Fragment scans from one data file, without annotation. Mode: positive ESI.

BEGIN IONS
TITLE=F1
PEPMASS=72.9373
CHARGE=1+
40.027 4
42.035 14
43.018 3
43.054 4
44.050 4
44.993 21
55.055 15
55.935 98
56.050 9
56.964 3
57.058 20
72.937 100
END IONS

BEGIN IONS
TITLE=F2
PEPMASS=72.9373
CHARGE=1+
42.034 14
44.980 5
44.996 8
45.034 4
55.055 18
55.935 58
56.058 5
56.964 2
57.058 19
58.060 7
72.938 100
END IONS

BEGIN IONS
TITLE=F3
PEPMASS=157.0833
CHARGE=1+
52.949 41
55.019 16
55.936 20
59.069 8
67.933 8
72.988 17
82.960 20
83.931 31
84.063 22
94.947 15
96.938 100
96.959 33
98.000 9
100.021 8
101.017 12
109.035 11
113.945 9
116.071 11
120.954 11
128.065 9
130.062 9
140.071 23
END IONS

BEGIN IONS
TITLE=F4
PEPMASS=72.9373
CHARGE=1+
41.039 4
41.560 2
42.035 7
44.996 5
45.034 3
55.055 3
55.935 79
56.051 2
56.965 10
57.033 2
57.058 11
58.061 2
72.938 100
END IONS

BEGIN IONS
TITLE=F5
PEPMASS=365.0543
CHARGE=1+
234.991 100
235.992 5
237.006 54
238.008 3
253.000 27
262.994 3
291.051 4
319.047 7
END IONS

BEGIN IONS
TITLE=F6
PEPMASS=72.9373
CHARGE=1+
42.035 6
44.050 3
44.993 2
45.034 6
53.939 2
55.054 4
55.935 79
55.956 5
56.049 8
56.057 8
57.056 10
57.987 3
58.060 4
72.937 100
END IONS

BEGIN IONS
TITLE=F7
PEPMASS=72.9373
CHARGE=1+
43.037 2
44.050 3
44.997 3
45.015 2
45.034 2
55.054 5
55.935 77
55.956 4
56.058 4
57.058 13
58.059 2
72.937 100
END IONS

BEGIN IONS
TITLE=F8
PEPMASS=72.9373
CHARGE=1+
41.039 3
42.034 4
44.992 6
45.034 10
55.055 14
55.935 87
56.050 4
56.057 2
57.057 3
72.938 100
END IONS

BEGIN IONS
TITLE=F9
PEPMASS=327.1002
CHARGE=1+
96.081 4
170.026 40
214.015 55
281.094 100
282.096 5
END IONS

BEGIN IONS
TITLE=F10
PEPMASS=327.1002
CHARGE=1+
96.081 2
170.026 38
214.016 52
215.019 2
281.094 100
282.098 4
END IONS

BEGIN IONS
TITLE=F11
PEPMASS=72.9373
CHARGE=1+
42.034 3
45.053 5
55.053 6
55.935 83
55.956 4
56.965 4
57.057 17
58.061 5
72.937 100
END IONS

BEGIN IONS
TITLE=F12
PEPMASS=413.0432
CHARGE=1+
105.034 4
118.065 16
189.994 13
268.041 22
323.046 4
325.062 100
326.065 9
END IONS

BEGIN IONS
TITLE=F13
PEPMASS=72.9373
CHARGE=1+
44.999 2
45.033 6
53.039 7
55.056 5
55.935 89
56.965 30
57.057 8
72.937 100
END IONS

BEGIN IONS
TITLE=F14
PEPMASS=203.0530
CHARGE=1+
69.017 67
69.051 3
70.958 29
107.047 17
110.987 53
111.027 26
113.027 46
114.941 43
128.051 8
128.995 11
130.064 51
130.111 3
132.002 14
144.082 11
145.020 19
159.976 100
185.076 11
185.101 73
END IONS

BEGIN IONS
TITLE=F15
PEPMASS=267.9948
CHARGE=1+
56.965 4
69.070 2
147.011 26
147.983 22
163.006 100
226.969 17
END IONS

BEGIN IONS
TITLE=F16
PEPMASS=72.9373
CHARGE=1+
42.033 1
44.050 2
44.992 4
45.033 7
53.039 4
55.018 4
55.055 21
55.548 2
55.935 66
56.057 8
57.057 23
58.041 4
58.061 3
72.937 100
END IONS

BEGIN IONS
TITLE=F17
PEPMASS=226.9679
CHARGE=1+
56.964 15
65.039 2
68.049 2
70.064 7
81.069 6
84.069 6
96.045 4
116.069 3
119.918 9
135.091 2
147.012 72
147.982 89
154.007 3
163.006 100
166.011 3
173.039 4
186.053 4
191.065 4
209.099 2
210.072 4
226.966 4
END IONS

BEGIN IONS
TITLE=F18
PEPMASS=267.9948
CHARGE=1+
56.965 3
70.065 2
123.092 2
147.011 30
147.983 20
163.006 100
226.966 12
END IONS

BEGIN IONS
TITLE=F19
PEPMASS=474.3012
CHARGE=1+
60.045 4
70.064 2
118.083 1
129.114 2
208.144 1
227.114 18
231.166 2
244.141 7
271.169 2
290.942 2
301.130 2
323.167 2
327.119 29
328.125 3
335.027 2
340.195 2
357.232 2
359.239 3
361.063 2
375.235 8
404.221 1
474.300 100
END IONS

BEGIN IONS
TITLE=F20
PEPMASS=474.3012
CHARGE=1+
84.081 3
110.071 3
121.048 4
175.116 4
227.114 9
228.110 4
231.171 8
284.108 4
295.069 5
327.119 67
328.124 18
330.229 3
340.197 4
343.916 3
345.128 6
357.226 7
359.239 4
361.065 3
375.234 12
441.540 4
443.132 3
474.300 100
END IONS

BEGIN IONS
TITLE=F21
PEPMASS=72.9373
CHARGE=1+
41.038 4
44.050 5
44.991 3
45.035 12
55.054 3
55.935 92
56.050 5
56.936 4
57.057 6
58.060 3
72.937 100
END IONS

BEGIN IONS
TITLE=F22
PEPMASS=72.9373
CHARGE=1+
41.039 2
42.034 5
42.042 3
44.051 3
44.993 3
45.034 20
55.935 81
57.058 7
57.987 3
58.061 2
72.938 100
END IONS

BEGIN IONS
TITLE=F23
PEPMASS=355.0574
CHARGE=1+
86.097 4
110.072 49
116.070 3
158.094 4
164.119 5
175.119 9
185.126 2
209.140 17
223.014 100
224.012 5
237.130 3
286.140 3
END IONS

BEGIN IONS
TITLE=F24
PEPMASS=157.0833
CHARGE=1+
40.969 17
51.939 17
52.948 100
53.003 12
68.982 5
70.028 8
70.957 25
71.953 15
72.936 5
83.004 11
83.929 36
88.038 7
94.950 18
96.937 83
97.943 17
98.971 16
108.948 6
111.044 17
124.913 5
128.052 14
129.050 13
141.017 6
END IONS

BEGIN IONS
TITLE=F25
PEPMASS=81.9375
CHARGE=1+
40.989 51
54.021 99
54.033 32
54.948 38
67.043 50
78.043 100
END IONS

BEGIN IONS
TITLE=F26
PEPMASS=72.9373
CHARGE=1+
43.018 6
43.030 2
44.050 3
44.979 2
44.991 3
45.034 2
55.055 15
55.935 78
56.055 4
57.058 8
58.042 3
72.937 100
END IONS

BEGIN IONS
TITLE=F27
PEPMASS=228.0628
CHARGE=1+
44.013 32
57.069 44
66.947 33
67.933 30
87.099 27
107.074 41
113.963 14
114.947 21
117.073 45
135.069 96
136.979 29
147.901 15
150.055 52
150.076 30
152.001 26
156.012 58
167.859 40
170.020 100
180.061 22
180.976 18
181.074 32
181.912 23
END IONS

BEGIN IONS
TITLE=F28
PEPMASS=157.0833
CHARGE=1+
51.939 52
52.947 82
53.940 12
56.966 38
63.000 13
67.937 9
68.050 10
72.961 31
72.987 17
73.026 11
83.929 100
84.945 11
85.943 14
94.942 42
96.936 64
100.970 19
101.018 14
112.922 11
114.011 12
115.936 9
117.057 19
138.948 17
END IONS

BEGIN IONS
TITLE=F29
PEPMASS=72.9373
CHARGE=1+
44.051 5
44.979 6
44.994 7
45.034 5
55.055 11
55.935 77
56.052 5
57.058 2
58.060 4
72.937 100
END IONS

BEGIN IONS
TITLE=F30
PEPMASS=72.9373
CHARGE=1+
41.038 2
42.034 5
44.980 5
44.995 4
45.034 15
53.039 2
55.254 2
55.935 82
56.052 3
57.057 4
72.937 100
END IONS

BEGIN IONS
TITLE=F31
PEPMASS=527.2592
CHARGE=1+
252.093 5
342.109 2
352.657 1
373.178 1
399.163 29
400.165 3
470.199 1
527.258 100
END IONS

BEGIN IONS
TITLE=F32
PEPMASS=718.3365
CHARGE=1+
139.055 3
147.075 3
148.076 5
260.156 4
317.184 8
402.161 12
429.219 3
442.154 3
459.175 3
509.231 3
527.242 10
529.956 3
537.225 5
544.266 5
554.255 12
555.242 21
572.263 38
573.265 4
639.264 3
683.316 3
700.323 3
718.334 100
END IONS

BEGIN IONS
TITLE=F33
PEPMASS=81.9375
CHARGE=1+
40.987 100
41.037 41
43.041 39
53.039 97
54.033 38
54.046 44
55.041 68
56.964 88
67.043 43
END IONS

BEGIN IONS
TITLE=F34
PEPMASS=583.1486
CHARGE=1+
233.037 9
274.036 4
275.047 100
276.050 5
301.026 11
302.029 3
319.037 16
334.080 5
343.073 15
360.101 12
393.090 13
394.087 3
447.098 3
465.109 3
478.142 17
495.169 14
496.167 4
521.150 9
539.158 16
565.139 5
566.130 3
583.144 24
END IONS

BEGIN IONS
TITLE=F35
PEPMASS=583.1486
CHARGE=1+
233.035 9
273.031 5
274.043 4
275.046 100
276.048 10
301.026 10
319.036 18
343.075 16
360.099 22
393.088 20
447.092 4
455.089 3
478.140 16
481.129 3
495.169 18
496.169 3
504.121 5
521.146 11
522.127 5
539.156 12
565.135 6
583.149 26
END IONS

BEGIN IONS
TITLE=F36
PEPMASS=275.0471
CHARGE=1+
91.054 18
113.985 8
130.098 11
135.038 7
137.080 13
137.877 11
139.978 14
142.994 9
146.989 21
155.993 10
157.008 7
161.072 9
166.874 10
171.003 9
171.984 15
189.994 43
191.001 100
216.007 21
226.126 7
230.024 6
232.035 8
233.031 11
END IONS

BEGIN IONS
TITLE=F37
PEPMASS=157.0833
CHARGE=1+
43.020 31
44.050 12
51.941 37
52.948 59
53.948 13
56.942 22
69.956 20
71.952 38
72.937 19
72.986 18
83.929 100
83.951 12
92.967 12
94.943 18
96.937 69
96.973 17
97.968 24
100.967 20
109.964 20
111.045 14
129.071 15
140.012 12
END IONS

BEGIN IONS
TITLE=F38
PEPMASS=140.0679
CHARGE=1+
44.014 15
44.047 13
51.940 12
52.999 28
54.947 92
55.935 15
65.965 6
67.981 34
68.941 19
77.969 20
80.035 6
83.929 100
93.997 29
95.084 5
95.972 38
96.078 42
98.934 6
112.074 20
112.116 13
121.951 14
122.946 5
140.069 16
END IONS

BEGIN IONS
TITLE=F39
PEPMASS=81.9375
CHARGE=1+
40.987 77
51.020 49
54.041 35
56.965 49
65.038 53
67.041 100
80.049 30
END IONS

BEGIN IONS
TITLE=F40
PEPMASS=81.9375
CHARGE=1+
40.987 37
41.039 100
53.940 22
55.017 9
END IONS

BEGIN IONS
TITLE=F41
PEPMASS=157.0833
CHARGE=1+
51.941 23
52.948 75
53.938 7
55.958 22
67.002 10
67.933 7
70.064 9
72.080 15
72.937 13
79.945 6
82.978 5
83.928 27
92.965 21
96.938 100
99.009 16
100.967 12
114.056 9
115.957 12
115.986 10
116.974 12
117.060 8
129.068 15
END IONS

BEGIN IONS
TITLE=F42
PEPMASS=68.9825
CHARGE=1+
40.971 9
41.039 100
42.034 60
49.618 4
52.939 7
53.037 25
54.033 18
62.984 11
END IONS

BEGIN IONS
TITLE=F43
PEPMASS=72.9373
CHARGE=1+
43.017 3
44.050 5
45.034 14
55.056 2
55.935 100
56.050 3
56.057 3
56.964 2
57.057 4
72.937 96
END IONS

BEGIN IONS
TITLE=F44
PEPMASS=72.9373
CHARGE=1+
41.038 3
43.018 4
44.993 4
45.034 11
55.054 7
55.935 93
56.055 5
56.966 4
57.057 6
72.937 100
END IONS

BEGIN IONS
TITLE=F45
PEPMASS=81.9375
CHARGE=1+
41.039 100
41.066 3
53.037 56
54.034 65
54.042 65
END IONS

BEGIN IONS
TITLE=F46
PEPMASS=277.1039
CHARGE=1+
56.964 16
60.042 9
80.966 11
89.044 10
100.991 87
102.052 6
115.008 6
124.992 11
129.969 4
145.016 84
159.031 17
162.019 11
177.052 5
187.028 11
189.042 100
190.054 6
213.061 11
215.971 11
230.827 7
233.068 66
259.020 5
277.101 26
END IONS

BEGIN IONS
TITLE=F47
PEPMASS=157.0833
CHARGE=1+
51.940 19
52.948 40
53.940 16
55.055 8
56.966 19
67.934 8
68.962 15
70.957 7
72.937 16
72.987 27
82.940 27
83.929 100
85.085 20
94.943 32
95.937 11
96.937 77
100.018 9
111.096 8
124.943 19
126.956 10
129.047 10
129.068 19
END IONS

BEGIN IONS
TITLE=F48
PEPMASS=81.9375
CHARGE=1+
40.988 50
41.039 100
53.042 10
53.940 29
54.035 99
54.062 4
55.042 94
63.944 30
67.042 82
END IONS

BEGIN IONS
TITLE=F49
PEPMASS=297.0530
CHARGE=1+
60.075 3
86.117 3
129.011 2
138.020 5
154.018 3
162.149 3
179.141 2
209.025 65
210.030 3
210.080 3
221.061 6
225.960 2
239.053 2
249.056 6
251.071 34
253.086 100
END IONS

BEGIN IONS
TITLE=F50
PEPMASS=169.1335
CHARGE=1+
52.966 6
55.036 6
57.089 8
58.083 3
68.069 2
70.085 100
72.101 13
78.971 5
79.074 3
81.090 3
83.069 4
90.981 3
92.987 10
93.995 4
95.106 4
96.959 18
108.996 3
112.132 5
122.972 4
124.135 70
130.146 3
141.158 5
END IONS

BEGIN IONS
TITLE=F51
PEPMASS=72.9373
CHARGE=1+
43.034 4
43.054 3
44.067 4
45.009 3
45.051 7
45.070 3
55.073 14
55.953 100
55.975 7
56.068 4
56.076 4
56.984 6
57.075 5
END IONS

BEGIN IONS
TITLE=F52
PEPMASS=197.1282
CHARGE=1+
55.073 2
70.085 100
72.101 45
98.081 13
100.097 14
124.134 27
141.161 14
154.097 15
169.157 29
180.125 4
END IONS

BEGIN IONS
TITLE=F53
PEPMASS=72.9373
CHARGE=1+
41.055 2
42.050 2
43.035 8
45.013 4
45.050 14
55.072 15
55.953 100
55.974 8
56.075 2
56.983 13
57.076 19
END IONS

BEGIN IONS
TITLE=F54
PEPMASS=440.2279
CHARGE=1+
58.084 100
107.071 4
201.148 5
246.210 4
422.237 34
423.238 4
END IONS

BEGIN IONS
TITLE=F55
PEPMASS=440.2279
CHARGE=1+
58.084 100
107.071 3
201.151 4
246.206 4
264.218 3
422.237 32
423.238 5
END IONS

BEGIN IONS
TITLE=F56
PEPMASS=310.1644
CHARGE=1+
43.035 3
57.087 3
71.086 2
85.049 100
110.085 3
116.040 3
121.087 9
136.006 4
144.127 10
149.083 61
172.027 3
188.000 3
190.869 3
193.130 2
194.021 4
206.009 8
208.125 3
231.994 4
233.912 6
238.052 4
251.118 9
292.287 3
END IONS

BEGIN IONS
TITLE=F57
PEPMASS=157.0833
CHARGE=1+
45.009 39
49.963 24
51.958 79
52.966 100
53.019 25
67.004 36
69.963 21
70.086 32
70.977 5
73.006 34
77.058 22
79.038 3
81.022 22
83.950 90
83.983 4
92.985 5
96.957 76
108.969 3
111.034 54
112.040 14
126.989 16
138.984 14
END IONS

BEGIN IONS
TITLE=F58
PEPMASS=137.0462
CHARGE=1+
43.036 5
44.980 6
55.047 15
65.059 5
67.074 4
79.004 6
80.070 5
80.965 10
81.956 2
82.060 17
92.079 2
94.061 78
109.098 11
109.124 6
110.057 89
118.942 11
119.058 100
120.040 3
122.058 12
END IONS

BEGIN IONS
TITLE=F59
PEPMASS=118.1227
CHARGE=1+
44.030 3
44.067 39
45.009 4
45.051 22
47.004 3
55.073 4
58.084 73
59.092 100
67.954 4
68.954 5
70.085 2
71.949 16
72.101 38
72.956 22
73.957 7
77.017 3
85.959 4
88.033 2
90.068 2
90.924 5
91.075 14
100.134 34
END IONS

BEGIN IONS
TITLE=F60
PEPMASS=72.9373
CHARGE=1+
41.039 3
42.034 3
44.992 2
45.035 10
55.935 68
58.061 2
60.988 2
72.937 100
END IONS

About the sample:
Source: Homo sapiens
Mass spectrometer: 6545 Q-TOF LC/MS
Dataset: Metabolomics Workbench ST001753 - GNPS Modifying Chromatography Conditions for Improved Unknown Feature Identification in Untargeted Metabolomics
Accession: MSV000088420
